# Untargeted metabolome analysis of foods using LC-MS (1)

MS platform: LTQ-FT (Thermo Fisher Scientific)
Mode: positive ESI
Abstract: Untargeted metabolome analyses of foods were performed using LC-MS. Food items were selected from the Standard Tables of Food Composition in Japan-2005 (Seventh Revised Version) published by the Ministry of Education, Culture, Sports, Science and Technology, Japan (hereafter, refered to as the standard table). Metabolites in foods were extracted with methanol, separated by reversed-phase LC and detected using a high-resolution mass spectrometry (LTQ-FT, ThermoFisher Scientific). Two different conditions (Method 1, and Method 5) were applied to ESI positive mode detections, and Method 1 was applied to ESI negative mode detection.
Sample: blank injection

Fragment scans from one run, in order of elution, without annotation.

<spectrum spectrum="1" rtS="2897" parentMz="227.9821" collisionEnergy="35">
<mass>186.944 210.094</mass>
<intensity>100 6</intensity>
</spectrum>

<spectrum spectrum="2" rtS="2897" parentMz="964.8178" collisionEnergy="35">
<mass>396.206 409.378 462.843 478.092 588.063 653.176 777.769 801.926 883.576</mass>
<intensity>19 15 5 19 26 39 42 100 28</intensity>
</spectrum>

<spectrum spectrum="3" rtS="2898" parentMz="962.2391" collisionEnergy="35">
<mass>809.394 847.641 892.618 902.910 917.638</mass>
<intensity>58 68 45 100 80</intensity>
</spectrum>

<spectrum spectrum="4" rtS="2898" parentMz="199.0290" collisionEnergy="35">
<mass>79.001 79.936 81.033 82.883 83.904 84.893 95.011 97.124 99.988 107.043 111.140 112.075 120.995 122.052 124.087 125.072 126.026 128.167 135.159 139.002 142.133 156.904 157.957 168.913 175.950 177.159 181.073</mass>
<intensity>2 4 21 31 2 4 19 25 40 33 6 19 22 29 5 14 9 9 8 8 6 13 66 8 2 8 100</intensity>
</spectrum>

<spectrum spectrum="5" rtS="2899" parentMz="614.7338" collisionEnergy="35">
<mass>359.162 452.150 458.398 497.398 500.461 542.484 595.629 596.444 597.173 598.605 599.271 600.771</mass>
<intensity>56 10 5 55 21 5 28 22 100 46 48 52</intensity>
</spectrum>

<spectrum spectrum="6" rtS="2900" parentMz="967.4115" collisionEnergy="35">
<mass>440.411 695.490 875.819 912.429 920.888 929.424 937.796</mass>
<intensity>12 22 100 68 9 38 57</intensity>
</spectrum>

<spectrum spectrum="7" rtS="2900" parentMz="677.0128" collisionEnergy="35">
<mass>410.060 497.075 511.143 623.874 624.548 635.883 658.886 664.210</mass>
<intensity>37 60 25 52 44 60 100 88</intensity>
</spectrum>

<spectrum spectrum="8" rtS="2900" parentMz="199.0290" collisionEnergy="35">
<mass>71.067 81.073 83.032 85.863 92.937 93.934 95.024 96.116 97.028 97.882 99.987 106.986 107.992 108.913 110.903 114.111 114.990 121.050 122.985 128.065 135.132 140.984 143.024 157.805 163.084 178.134 179.134 181.105</mass>
<intensity>20 42 26 13 11 8 46 32 98 10 30 38 16 13 19 26 6 11 6 36 12 6 13 100 34 31 7 79</intensity>
</spectrum>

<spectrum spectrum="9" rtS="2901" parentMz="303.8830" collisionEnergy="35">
<mass>218.896 262.826 280.830 283.322 285.220 292.016</mass>
<intensity>4 100 21 13 4 5</intensity>
</spectrum>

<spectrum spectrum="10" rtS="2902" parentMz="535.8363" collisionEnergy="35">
<mass>197.910 237.192 268.012 281.156 310.924 312.017 336.121 345.856 373.375 378.102 391.938 395.653 400.268 410.088 424.246 448.029 455.246 479.939 489.482 491.991 494.394 498.935 517.471 518.894 520.394</mass>
<intensity>9 4 11 13 3 29 9 9 13 100 21 11 5 10 61 7 7 8 7 20 57 3 81 52 4</intensity>
</spectrum>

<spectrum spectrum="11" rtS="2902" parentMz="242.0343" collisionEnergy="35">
<mass>127.121 200.842 210.118 212.775 214.060 221.887 224.190</mass>
<intensity>2 100 3 2 7 10 12</intensity>
</spectrum>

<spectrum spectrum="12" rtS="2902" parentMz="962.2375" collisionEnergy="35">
<mass>575.133 772.463 940.331 942.996 946.196</mass>
<intensity>50 59 100 99 36</intensity>
</spectrum>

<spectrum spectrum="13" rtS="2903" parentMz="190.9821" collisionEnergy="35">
<mass>146.971 168.004 170.026 172.998 174.130</mass>
<intensity>36 39 100 15 42</intensity>
</spectrum>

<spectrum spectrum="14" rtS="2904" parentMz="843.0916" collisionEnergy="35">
<mass>365.441 518.758 525.343 556.700 563.125 690.932 789.284 798.146 806.795 825.091</mass>
<intensity>28 36 10 5 34 18 12 27 7 100</intensity>
</spectrum>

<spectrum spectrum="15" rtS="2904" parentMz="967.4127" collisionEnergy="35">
<mass>892.678 913.166 926.001 930.541 950.273</mass>
<intensity>13 64 90 20 100</intensity>
</spectrum>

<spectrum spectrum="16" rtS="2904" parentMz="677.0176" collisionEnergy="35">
<mass>219.262 325.046 375.070 559.221 608.813 630.377 631.037 649.632 650.460 652.318 659.045 660.279 669.553 673.638</mass>
<intensity>11 4 15 26 4 4 9 3 3 31 100 27 21 13</intensity>
</spectrum>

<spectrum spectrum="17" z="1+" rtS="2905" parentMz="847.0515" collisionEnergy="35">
<mass>483.348 583.903 682.226 717.578 828.466 839.118</mass>
<intensity>52 17 22 8 100 39</intensity>
</spectrum>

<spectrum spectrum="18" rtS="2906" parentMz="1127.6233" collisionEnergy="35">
<mass>373.372 817.879</mass>
<intensity>23 100</intensity>
</spectrum>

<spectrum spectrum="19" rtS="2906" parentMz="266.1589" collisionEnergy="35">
<mass>182.139 190.164 221.973 225.238 229.164 230.098 235.890 248.004 249.093 250.849</mass>
<intensity>3 5 9 17 12 22 5 100 54 3</intensity>
</spectrum>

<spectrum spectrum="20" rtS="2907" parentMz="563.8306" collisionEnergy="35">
<mass>276.909 446.491 473.172 489.756 510.116 516.411 520.489 521.284 522.290 526.227 527.961 529.095 534.366 535.761 542.001 545.353 547.358</mass>
<intensity>8 70 92 16 16 18 36 13 18 42 29 72 29 35 32 100 18</intensity>
</spectrum>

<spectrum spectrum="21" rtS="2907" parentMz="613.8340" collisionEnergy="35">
<mass>358.250 374.807 447.130 463.166 464.260 473.552 477.065 491.038 552.013 567.440 571.839 577.197 595.071</mass>
<intensity>21 11 23 5 15 39 10 32 11 42 27 48 100</intensity>
</spectrum>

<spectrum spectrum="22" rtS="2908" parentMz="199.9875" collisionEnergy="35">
<mass>83.068 96.911 97.994 158.924 176.930 182.156</mass>
<intensity>2 3 3 100 4 11</intensity>
</spectrum>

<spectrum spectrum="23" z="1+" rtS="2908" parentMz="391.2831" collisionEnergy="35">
<mass>148.960 150.003 153.089 166.926 167.902 171.148 195.024 260.208 261.161 261.795 278.813 280.025 284.717 294.047 305.152 306.858 325.164 327.149 329.106 334.036 336.379 337.130 338.963 356.747 361.100 364.912 373.965 376.990</mass>
<intensity>100 8 12 26 24 17 13 14 31 9 44 70 4 22 15 3 4 6 23 4 9 8 3 34 6 18 78 7</intensity>
</spectrum>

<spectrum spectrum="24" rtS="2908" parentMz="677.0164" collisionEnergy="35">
<mass>181.857 448.151 540.975 587.421 637.254 638.501 640.608 658.681 659.732</mass>
<intensity>10 13 11 100 27 44 31 13 17</intensity>
</spectrum>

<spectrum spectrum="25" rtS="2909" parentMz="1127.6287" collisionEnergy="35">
<mass>1074.966 1089.486 1099.971</mass>
<intensity>12 41 100</intensity>
</spectrum>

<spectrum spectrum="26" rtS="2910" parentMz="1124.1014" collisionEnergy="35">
<mass>348.301 438.328 709.315 751.050 791.960 819.613 891.053 993.452 1043.595 1091.687 1096.792 1105.546 1106.514 1109.441</mass>
<intensity>9 13 23 23 52 75 10 11 19 22 100 55 22 8</intensity>
</spectrum>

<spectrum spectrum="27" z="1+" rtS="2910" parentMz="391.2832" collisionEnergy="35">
<mass>149.016 149.865 159.176 167.011 167.999 261.053 261.803 266.209 278.962 280.010 293.069 346.133 351.176 353.866 360.785 374.198 375.155 377.071</mass>
<intensity>47 22 10 100 41 5 2 4 69 63 3 6 7 21 7 4 45 12</intensity>
</spectrum>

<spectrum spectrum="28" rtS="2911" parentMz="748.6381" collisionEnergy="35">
<mass>197.166 270.332 539.130 540.302 567.521 590.566 620.604 652.409 677.482 693.771 702.040 710.142 711.854 713.283 725.514 730.439</mass>
<intensity>17 19 99 23 14 38 15 51 72 23 100 57 38 20 84 51</intensity>
</spectrum>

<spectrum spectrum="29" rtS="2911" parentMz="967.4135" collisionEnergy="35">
<mass>260.029 265.169 925.919 930.618 949.410</mass>
<intensity>100 8 24 20 86</intensity>
</spectrum>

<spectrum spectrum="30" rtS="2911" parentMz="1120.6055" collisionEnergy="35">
<mass>359.817 729.193 858.121 890.132 990.245 1048.260 1051.305 1100.983</mass>
<intensity>10 41 26 100 88 76 40 36</intensity>
</spectrum>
